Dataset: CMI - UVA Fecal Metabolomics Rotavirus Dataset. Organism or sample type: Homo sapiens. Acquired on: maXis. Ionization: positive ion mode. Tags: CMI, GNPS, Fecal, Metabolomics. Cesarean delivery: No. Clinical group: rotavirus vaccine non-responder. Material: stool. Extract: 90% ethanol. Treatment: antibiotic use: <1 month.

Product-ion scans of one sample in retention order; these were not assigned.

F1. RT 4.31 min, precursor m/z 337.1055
79.054, 9
107.080, 19
109.067, 16
119.089, 14
135.116, 10
144.052, 11
165.093, 9
176.073, 22
184.887, 11
215.021, 9
222.081, 22
272.245, 9
335.224, 39
337.108, 100

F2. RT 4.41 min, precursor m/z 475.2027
79.053, 14
81.069, 26
89.057, 17
105.033, 20
117.064, 19
149.024, 28
149.062, 35
163.076, 100
187.112, 12
233.080, 17
273.165, 12
285.292, 12
355.167, 14
443.270, 20

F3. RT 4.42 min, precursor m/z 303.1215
93.069, 19
125.134, 17
128.059, 22
133.099, 22
149.095, 20
160.077, 17
162.091, 19
180.105, 30
183.122, 22
201.081, 19
256.179, 17
256.191, 17
301.182, 19
303.117, 100

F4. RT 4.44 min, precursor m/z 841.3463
121.066, 15
143.082, 12
171.080, 16
245.133, 13
261.021, 12
282.161, 12
418.226, 14
456.233, 12
481.224, 34
542.260, 15
601.271, 14
781.317, 14
838.249, 15
841.348, 100

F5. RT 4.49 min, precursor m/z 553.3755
120.079, 6
121.089, 7
124.075, 17
148.110, 5
180.102, 100
181.104, 10
204.174, 13
205.181, 6
263.214, 53
264.215, 6
303.170, 86
304.176, 12
428.293, 27
429.296, 12

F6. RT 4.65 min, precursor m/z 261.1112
86.094, 4
117.057, 4
136.848, 6
167.010, 5
175.115, 5
181.075, 5
192.089, 8
201.056, 5
207.033, 6
207.053, 4
219.047, 6
222.938, 5
235.108, 7
261.111, 100

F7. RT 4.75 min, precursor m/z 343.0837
77.038, 12
105.033, 100
106.037, 4
149.060, 64
150.062, 7
153.993, 5
163.077, 4
212.983, 3
265.017, 6
267.015, 9
269.010, 4
283.027, 24
284.032, 6
285.029, 14

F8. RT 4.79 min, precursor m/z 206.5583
77.037, 8
81.017, 9
81.075, 13
84.958, 14
105.032, 100
106.039, 16
117.004, 20
135.117, 8
149.030, 11
167.003, 9
180.002, 9
195.048, 16
197.017, 21
198.013, 9

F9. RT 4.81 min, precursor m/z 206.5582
77.038, 38
91.054, 9
100.989, 9
105.033, 100
118.977, 9
129.067, 9
132.974, 9
144.998, 9
179.002, 9
184.010, 8
185.093, 9
186.107, 8
194.099, 12
197.014, 13

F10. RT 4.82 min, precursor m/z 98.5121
77.997, 26
87.005, 100
88.001, 23
96.007, 73

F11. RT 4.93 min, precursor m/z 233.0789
75.027, 7
91.056, 11
95.085, 7
101.023, 5
128.852, 7
138.993, 6
181.038, 7
217.143, 10
233.082, 100

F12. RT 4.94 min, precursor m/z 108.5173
77.997, 36
80.049, 15
81.070, 16
86.007, 24
87.004, 100
95.012, 45
96.010, 87
97.035, 19
98.006, 10
105.014, 14

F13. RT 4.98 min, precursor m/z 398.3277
85.029, 58
111.083, 4
121.100, 4
149.059, 5
175.030, 5
186.982, 5
209.121, 7
218.117, 5
225.162, 6
261.135, 4
302.170, 4
339.251, 10
377.971, 4
398.331, 100

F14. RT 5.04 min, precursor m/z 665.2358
89.058, 2
102.066, 2
125.094, 2
133.089, 4
166.091, 2
177.113, 5
337.107, 64
338.109, 15
351.122, 100
352.125, 19

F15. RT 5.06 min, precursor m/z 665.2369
89.061, 4
133.086, 8
144.076, 5
146.095, 2
147.118, 2
164.104, 3
167.114, 2
177.111, 3
312.146, 3
337.106, 99
338.110, 8
351.121, 100
352.126, 24
353.123, 3

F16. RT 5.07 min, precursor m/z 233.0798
79.054, 16
81.066, 16
84.963, 18
109.068, 18
116.039, 18
119.082, 13
136.078, 14
141.960, 15
167.027, 14
190.102, 16
192.129, 13
204.124, 14
216.065, 13
233.083, 100

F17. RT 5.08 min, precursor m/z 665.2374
89.061, 14
102.067, 4
124.078, 4
131.067, 5
133.087, 12
175.091, 4
177.115, 5
188.111, 5
205.138, 5
337.047, 4
337.106, 91
338.109, 12
351.122, 100
352.123, 19

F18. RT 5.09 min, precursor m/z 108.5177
82.995, 14
86.005, 13
87.005, 100
90.901, 12
96.010, 78
97.009, 13
97.042, 14
105.003, 13

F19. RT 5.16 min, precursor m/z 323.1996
90.996, 2
107.086, 2
109.006, 9
109.102, 2
137.000, 100
138.003, 4
155.010, 28
193.065, 5
211.075, 32
219.131, 2
267.138, 16
268.136, 3
311.193, 3
321.235, 4

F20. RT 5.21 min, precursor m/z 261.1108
93.068, 4
98.957, 5
100.076, 6
111.122, 7
119.083, 5
160.122, 6
172.994, 5
177.127, 6
183.176, 13
221.046, 5
225.184, 6
244.178, 5
245.075, 10
261.109, 100

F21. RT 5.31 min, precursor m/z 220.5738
77.038, 23
81.069, 21
105.035, 100
108.974, 11
116.930, 14
117.002, 20
146.098, 13
150.984, 25
152.992, 10
170.996, 20
179.001, 31
181.104, 13
197.016, 38
215.024, 33

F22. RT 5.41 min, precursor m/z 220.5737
77.038, 14
95.050, 10
105.033, 100
106.033, 8
117.003, 7
153.993, 6
160.990, 9
161.101, 6
172.989, 7
179.000, 8
197.012, 16
209.062, 13
215.026, 20
218.074, 7

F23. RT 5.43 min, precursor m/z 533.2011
105.033, 44
106.038, 4
160.991, 10
163.076, 34
164.079, 4
179.003, 10
197.013, 8
215.023, 6
301.110, 16
362.129, 100
363.132, 10
399.114, 5
503.139, 14
521.146, 5

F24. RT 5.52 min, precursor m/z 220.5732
77.038, 9
105.033, 100
106.039, 6
129.964, 4
150.986, 4
160.990, 13
163.074, 21
164.073, 6
164.996, 4
179.005, 23
197.005, 9
198.017, 8
209.068, 3
215.022, 23

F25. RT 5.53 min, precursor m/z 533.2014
105.034, 38
106.037, 3
160.991, 10
163.076, 29
164.080, 4
179.004, 8
197.013, 8
215.024, 6
301.110, 20
362.129, 100
363.132, 11
399.112, 7
503.140, 11
521.148, 6

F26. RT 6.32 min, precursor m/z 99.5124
78.998, 12
83.997, 9
84.942, 6
85.024, 8
88.004, 71
96.009, 11
97.009, 100

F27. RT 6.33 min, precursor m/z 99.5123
78.998, 9
87.003, 4
88.004, 50
90.002, 6
93.001, 7
96.009, 9
97.010, 100

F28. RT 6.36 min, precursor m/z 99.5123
78.999, 10
83.995, 11
88.002, 29
97.010, 100
98.012, 17

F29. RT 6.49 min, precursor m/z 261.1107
85.066, 12
105.031, 11
125.072, 12
142.110, 11
165.129, 10
175.998, 11
183.175, 7
194.169, 13
203.104, 8
205.019, 12
216.060, 7
225.003, 11
259.110, 12
261.113, 100

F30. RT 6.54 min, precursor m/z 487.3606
91.056, 4
239.138, 4
245.142, 6
256.017, 4
279.137, 3
289.094, 3
322.262, 3
339.188, 3
375.907, 4
385.277, 5
467.365, 3
485.117, 18
485.346, 3
487.361, 100

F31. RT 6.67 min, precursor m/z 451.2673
85.102, 12
89.061, 9
95.088, 16
97.102, 10
133.090, 9
152.075, 10
155.150, 10
177.111, 19
178.074, 9
210.996, 9
239.151, 11
449.280, 9
449.318, 19
451.272, 100

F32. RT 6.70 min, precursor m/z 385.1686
140.984, 38
148.988, 19
150.984, 28
167.000, 42
170.995, 24
174.991, 21
177.019, 21
187.009, 19
189.005, 77
205.019, 26
215.023, 32
275.055, 43
317.097, 19
383.316, 100

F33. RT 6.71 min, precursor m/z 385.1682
116.986, 23
155.002, 59
163.005, 34
166.999, 32
176.978, 24
183.028, 22
189.006, 43
193.006, 38
197.014, 25
199.001, 26
209.011, 28
211.028, 31
231.031, 23
383.314, 100

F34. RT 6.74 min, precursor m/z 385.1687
140.984, 52
153.991, 24
156.997, 24
168.982, 32
170.997, 23
189.007, 44
191.006, 24
203.022, 23
215.025, 33
223.027, 24
277.053, 21
291.073, 27
383.171, 37
383.317, 100

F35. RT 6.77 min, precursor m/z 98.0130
78.999, 24
87.007, 18
88.002, 100
89.001, 20
92.945, 18

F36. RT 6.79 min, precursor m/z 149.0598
77.036, 8
83.047, 10
97.996, 6
105.034, 40
108.079, 12
116.976, 16
126.967, 6
131.002, 10
149.062, 100

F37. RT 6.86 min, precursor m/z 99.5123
76.933, 2
78.930, 3
78.998, 17
79.996, 10
83.048, 3
87.004, 5
88.004, 66
89.000, 8
96.008, 7
97.008, 100
98.007, 30

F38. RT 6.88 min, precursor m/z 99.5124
78.996, 10
83.936, 10
84.946, 5
86.942, 10
88.005, 99
89.001, 24
96.009, 9
97.010, 100
98.008, 15

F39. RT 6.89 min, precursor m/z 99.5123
78.998, 5
83.997, 5
84.946, 3
85.024, 5
86.939, 5
88.003, 41
89.003, 13
96.009, 7
97.010, 100
98.008, 12

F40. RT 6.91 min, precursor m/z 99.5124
76.932, 9
79.000, 10
79.998, 8
88.004, 71
88.999, 11
97.009, 100
98.003, 26

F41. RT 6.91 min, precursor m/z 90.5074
79.020, 14
86.996, 11
88.004, 100
89.003, 24

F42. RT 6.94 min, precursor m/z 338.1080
140.986, 18
143.003, 11
153.162, 9
164.974, 9
167.000, 11
169.019, 12
184.990, 9
190.997, 13
199.008, 11
217.042, 11
267.088, 27
269.085, 14
300.998, 11
338.111, 100

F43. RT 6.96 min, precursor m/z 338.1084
81.072, 9
131.075, 9
153.017, 10
154.997, 9
174.991, 9
177.079, 9
185.016, 10
191.003, 12
205.013, 10
267.092, 15
269.094, 22
297.945, 9
311.100, 9
338.111, 100

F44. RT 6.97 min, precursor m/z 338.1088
137.056, 21
156.966, 21
176.069, 14
185.007, 18
189.006, 17
199.029, 24
203.022, 24
209.079, 18
225.044, 31
253.078, 14
267.089, 23
269.091, 16
333.141, 14
338.110, 100

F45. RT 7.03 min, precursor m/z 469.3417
118.066, 13
132.079, 20
142.065, 10
144.080, 14
146.063, 31
147.064, 11
159.093, 29
160.098, 8
188.071, 100
189.076, 20
205.098, 51
208.182, 7
467.274, 8
467.304, 7

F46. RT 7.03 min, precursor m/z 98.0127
78.999, 45
88.004, 100

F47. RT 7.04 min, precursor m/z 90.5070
78.998, 38
79.995, 73
88.004, 100
89.001, 37

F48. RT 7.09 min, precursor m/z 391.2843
105.025, 8
111.047, 11
141.827, 9
149.024, 19
208.052, 9
217.020, 13
223.084, 10
253.038, 9
270.003, 9
278.157, 9
303.232, 11
324.148, 8
363.216, 11
391.284, 100

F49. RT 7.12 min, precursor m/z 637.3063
83.048, 24
141.067, 9
147.117, 21
151.013, 14
181.022, 8
239.046, 17
337.025, 75
393.087, 35
413.052, 12
525.178, 29
526.182, 11
581.243, 83
582.244, 33
637.308, 100

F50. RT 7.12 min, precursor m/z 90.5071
85.025, 100
87.004, 65
88.004, 98
88.506, 89

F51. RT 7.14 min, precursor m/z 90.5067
78.999, 19
80.000, 17
88.005, 100
89.005, 21

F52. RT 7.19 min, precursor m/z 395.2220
126.968, 25
131.002, 33
143.001, 20
147.009, 22
174.991, 41
184.983, 20
189.005, 52
199.006, 21
297.123, 27
313.171, 53
331.180, 76
333.177, 20
349.196, 20
367.202, 100

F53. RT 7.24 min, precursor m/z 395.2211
116.973, 58
130.997, 28
157.013, 27
174.991, 58
176.985, 44
177.008, 25
184.984, 26
189.006, 51
313.169, 28
331.179, 82
333.176, 33
349.188, 92
367.200, 100
369.204, 29

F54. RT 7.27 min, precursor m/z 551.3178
95.010, 11
115.965, 14
117.960, 6
223.065, 7
225.051, 7
351.300, 8
355.074, 7
451.498, 5
471.982, 8
481.000, 5
528.989, 6
536.990, 9
537.506, 5
551.321, 100

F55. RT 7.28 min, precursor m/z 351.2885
95.052, 6
112.961, 4
138.073, 4
141.001, 5
155.993, 5
157.028, 5
237.020, 4
293.175, 5
299.115, 5
315.104, 5
321.126, 4
333.198, 6
349.285, 4
351.291, 100

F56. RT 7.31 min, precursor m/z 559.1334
125.095, 7
213.058, 5
225.063, 8
226.041, 6
269.003, 5
269.976, 8
271.110, 5
300.068, 6
356.070, 9
357.074, 6
358.074, 7
470.764, 6
557.401, 14
559.131, 100

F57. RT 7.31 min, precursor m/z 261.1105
116.945, 7
126.962, 8
140.989, 10
168.004, 8
175.023, 8
175.115, 8
185.035, 7
200.125, 15
210.128, 10
212.881, 8
228.897, 8
233.896, 7
238.882, 8
261.112, 100

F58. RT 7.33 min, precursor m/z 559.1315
81.069, 18
149.048, 13
167.005, 13
193.000, 12
221.128, 17
225.039, 13
227.040, 19
265.137, 13
268.760, 13
357.068, 17
374.081, 15
539.405, 20
557.396, 17
559.134, 100

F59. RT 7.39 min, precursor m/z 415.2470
112.989, 3
123.041, 5
141.105, 2
185.011, 5
189.010, 3
201.028, 3
203.022, 6
235.105, 2
331.301, 5
339.178, 13
354.202, 2
355.138, 2
413.266, 3
415.247, 100

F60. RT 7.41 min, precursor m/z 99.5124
78.002, 4
84.028, 5
88.004, 45
89.002, 26
97.010, 100
97.071, 5
97.998, 3
